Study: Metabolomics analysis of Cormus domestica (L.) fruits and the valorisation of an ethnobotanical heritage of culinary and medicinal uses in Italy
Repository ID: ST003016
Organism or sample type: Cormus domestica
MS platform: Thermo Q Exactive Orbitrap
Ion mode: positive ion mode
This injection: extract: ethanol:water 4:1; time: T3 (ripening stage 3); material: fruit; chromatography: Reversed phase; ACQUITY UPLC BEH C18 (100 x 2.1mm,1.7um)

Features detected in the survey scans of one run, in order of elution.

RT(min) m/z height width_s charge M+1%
9.96 650.4459 2.4e6 2 - -
9.96 251.1638 1.9e6 2 - -
9.96 149.0595 1.6e6 2 - -
9.96 355.1782 1.3e6 2 - -
9.96 313.1931 1.1e6 2 - -
9.96 634.4512 9.4e5 2 - -
9.97 74.3787 4.1e6 3 - -
9.97 74.3774 3.3e6 3 - -
9.97 73.8281 2.9e6 3 - -
9.97 73.8268 2.2e6 3 - -
9.97 648.4675 1.7e6 3 1 34
9.97 78.7199 1.6e6 3 - -
9.97 737.4055 1.5e6 3 - -
9.97 711.4980 1.5e6 3 - -
9.97 78.7185 1.3e6 3 - -
9.97 693.3800 1.1e6 3 - -
9.97 391.1788 9.6e5 2 - -
9.97 73.9396 9.3e5 2 - -
9.97 365.2080 7.5e6 2 2 43
9.97 79.2705 2.8e6 3 - -
9.97 79.2691 2.6e6 3 - -
9.97 781.4316 1.5e6 3 1 44
9.97 74.4902 1.4e6 3 - -
9.97 74.4889 1.2e6 3 - -
9.97 399.2039 1.2e6 3 - -
9.97 692.4940 1.1e6 2 1 48
9.97 377.1912 1.1e6 2 - -
9.97 79.3820 1.0e6 3 - -
9.97 335.2060 1.0e6 2 - -
9.97 79.3806 9.3e5 3 - -
9.98 779.5143 8.1e6 2 1 46
9.98 387.2210 5.4e6 3 2 48
9.98 823.5402 4.0e6 2 1 49
9.98 729.4179 3.4e6 3 1 39
9.98 84.1624 1.6e6 3 - -
9.98 84.1608 1.5e6 2 - -
9.98 817.4706 1.4e6 3 1 51
9.98 357.2194 1.4e6 2 - -
9.98 421.2157 1.2e6 3 - -
9.98 825.4573 1.2e6 2 - -
9.98 511.3172 9.3e5 2 - -
9.98 710.4945 7.2e6 3 - -
9.98 889.5485 5.7e6 3 1 43
9.98 445.2777 5.1e6 3 2 53
9.98 407.2873 5.0e6 2 2 44
9.98 884.5929 4.8e6 2 1 44
9.98 409.2343 3.7e6 3 2 50
9.98 467.2910 3.7e6 3 2 51
9.98 423.2649 3.4e6 3 2 58
9.98 431.2474 2.1e6 3 2 50
9.98 489.3037 2.1e6 2 2 59
9.98 464.8132 2.0e6 3 2 54
9.98 483.3806 1.8e6 3 1 26
9.98 867.5661 1.6e6 2 1 49
9.98 486.8263 1.5e6 2 - -
9.98 83.6118 1.0e6 3 - -
9.98 378.2244 1.0e6 2 - -
9.98 83.6102 9.5e5 3 - -
9.99 429.3004 7.5e6 2 2 36
9.99 451.3136 7.0e6 3 2 46
9.99 402.3573 5.1e6 3 1 28
9.99 473.3265 4.3e6 3 2 67
9.99 773.4438 2.3e6 3 1 49
9.99 442.8003 2.2e6 2 2 49
9.99 928.6194 1.6e6 2 1 58
9.99 293.2085 1.5e6 3 - -
9.99 455.3513 1.2e6 4 - -
9.99 443.2281 1.2e6 3 2 59
9.99 465.2412 1.1e6 3 2 46
9.99 495.8415 1.1e6 3 - -
9.99 453.2605 9.6e5 2 - -
9.99 356.2113 9.3e5 2 - -
10.00 497.8174 7.1e6 3 2 59
10.00 142.9492 5.0e6 99 - -
10.00 519.8304 3.2e6 2 2 54
10.00 933.5746 2.0e6 2 1 48
10.00 468.2496 1.8e6 2 2 52
10.00 424.2234 1.6e6 3 2 50
10.00 280.2632 1.5e6 3 - -
10.00 490.2623 1.3e6 3 - -
10.00 522.3082 3.8e6 2 2 64
10.00 446.2364 2.1e6 3 2 44
10.00 544.3210 1.5e6 2 2 68
10.00 541.8435 1.0e6 3 2 94
10.01 320.2557 4.9e6 2 1 19
10.01 298.2739 1.1e6 3 - -
10.01 405.2607 6.2e6 2 1 24
10.01 141.9583 1.6e6 10 - -
10.01 467.3493 9.3e5 2 - -
10.02 322.2713 3.3e6 2 1 21
10.02 444.3314 2.6e6 2 1 26
10.02 249.1822 1.8e6 2 - -
10.02 373.1618 1.3e6 3 - -
10.02 279.1928 1.0e6 2 - -
10.02 481.3645 1.0e6 2 - -
10.02 297.2415 2.0e6 8 1 21
10.03 473.3618 1.2e6 3 1 32
10.03 162.9914 1.1e6 2 - -
10.04 331.2603 1.2e6 3 - -
10.05 228.2319 4.0e6 2 1 15
10.05 319.2241 3.3e6 6 - -
10.05 250.2138 2.5e6 2 1 15
10.05 283.2241 1.6e6 4 - -
10.05 337.2345 1.9e6 4 - -
10.05 279.2315 1.1e6 5 - -
10.06 274.2139 2.9e6 6 1 17
10.06 252.2319 1.6e6 6 1 18
10.06 162.9914 1.2e6 2 - -
10.07 391.3178 4.6e6 3 1 25
10.07 309.2034 1.5e6 16 - -
10.08 104.1068 2.3e6 3 - -
10.08 307.2241 2.0e6 5 1 18
10.08 493.3283 1.3e6 3 1 34
10.08 323.2190 1.0e6 4 - -
10.08 468.3079 9.5e5 2 - -
10.09 353.2658 3.6e6 3 1 20
10.09 262.2139 2.7e6 3 1 17
10.09 240.2318 2.6e6 2 1 18
10.09 102.9701 1.6e6 29 - -
10.09 162.9914 1.2e6 3 - -
10.10 483.3804 6.4e6 3 1 33
10.10 269.2085 9.7e5 3 - -
10.11 473.3621 5.2e6 2 1 31
10.11 311.2942 5.4e6 3 1 22
10.11 419.3127 2.5e6 3 1 22
10.12 321.2398 6.4e6 3 1 19
10.12 313.2735 2.5e6 3 1 18
10.12 299.2579 1.8e6 3 1 20
10.12 293.2085 1.6e6 3 - -
10.13 675.4702 4.6e6 2 1 44
10.14 228.2320 4.3e6 2 1 15
10.14 250.2139 3.6e6 2 1 15
10.14 635.4773 1.1e6 2 1 46
10.15 391.2452 1.8e6 2 - -
10.15 389.3022 1.2e6 7 1 30
10.15 283.2242 1.2e6 3 - -
10.15 305.2107 1.1e6 2 - -
10.16 331.2241 6.5e6 3 1 20
10.16 309.2417 2.5e6 3 1 20
10.16 701.3712 1.3e6 2 1 43
10.16 473.3621 4.8e6 3 1 33
10.16 409.3460 2.0e6 2 1 31
10.16 365.1932 1.7e6 2 1 19
10.16 589.3406 1.1e6 3 1 35
10.16 207.1741 1.1e6 3 - -
10.17 437.3409 3.3e6 2 1 34
10.17 335.2917 1.9e6 3 1 23
10.17 140.0680 1.4e6 17 - -
10.19 312.3622 5.3e6 3 1 24
10.19 477.3334 4.7e6 2 1 29
10.19 427.2450 1.4e6 2 - -
10.20 323.2554 6.2e6 3 1 21
10.20 333.2397 5.7e6 3 1 22
10.20 283.2629 2.9e6 3 1 19
10.20 293.2468 2.2e6 4 1 17
10.20 235.2053 1.0e6 5 - -
10.21 477.4385 5.1e6 2 1 28
10.21 312.1843 4.5e6 2 1 16
10.21 455.4565 1.6e6 2 1 33
10.21 266.1878 1.5e6 2 - -
10.21 371.1623 1.5e6 11 - -
10.21 344.2105 1.4e6 2 - -
10.21 349.2346 1.2e6 8 - -
10.21 162.9915 1.1e6 4 - -
10.21 273.2896 1.0e6 2 - -
10.21 368.1770 9.9e5 2 - -
10.21 421.3285 9.3e5 4 1 26
10.21 407.3128 3.3e6 5 - -
10.21 307.2604 1.6e6 3 1 24
10.21 93.0545 1.3e6 205 - -
10.21 722.5689 1.1e6 2 - -
10.22 395.3130 9.8e5 2 1 26
10.22 473.3621 6.9e6 2 1 33
10.22 589.3406 1.1e6 3 - -
10.22 352.2454 1.0e6 2 - -
10.23 368.2169 1.1e6 4 - -
10.24 316.2035 4.4e6 5 1 26
10.24 261.2211 3.1e6 4 1 19
10.24 362.1999 2.3e6 4 1 20
10.24 337.2346 2.4e6 2 - -
10.24 240.2318 2.3e6 2 1 17
10.24 323.3054 2.2e6 4 1 19
10.24 262.2139 2.2e6 2 - -
10.24 104.1068 1.3e6 3 - -
10.25 659.4752 7.3e6 2 1 45
10.25 363.2866 7.0e6 3 1 24
10.25 637.4933 3.0e6 2 1 42
10.25 384.1931 2.9e6 2 1 27
10.25 355.3204 1.2e6 3 - -
10.25 369.3836 4.2e6 3 1 26
10.25 297.2399 3.5e6 5 1 18
10.25 341.3048 1.3e6 3 - -
10.26 478.2924 2.2e6 2 1 26
10.26 500.2742 1.1e6 2 - -
10.27 293.2085 1.9e6 2 - -
10.27 288.2296 1.1e6 3 - -
10.28 455.3514 5.8e6 2 1 32
10.28 207.1741 2.2e6 2 - -
10.28 437.3408 2.2e6 5 1 33
10.28 247.1690 2.0e6 2 1 18
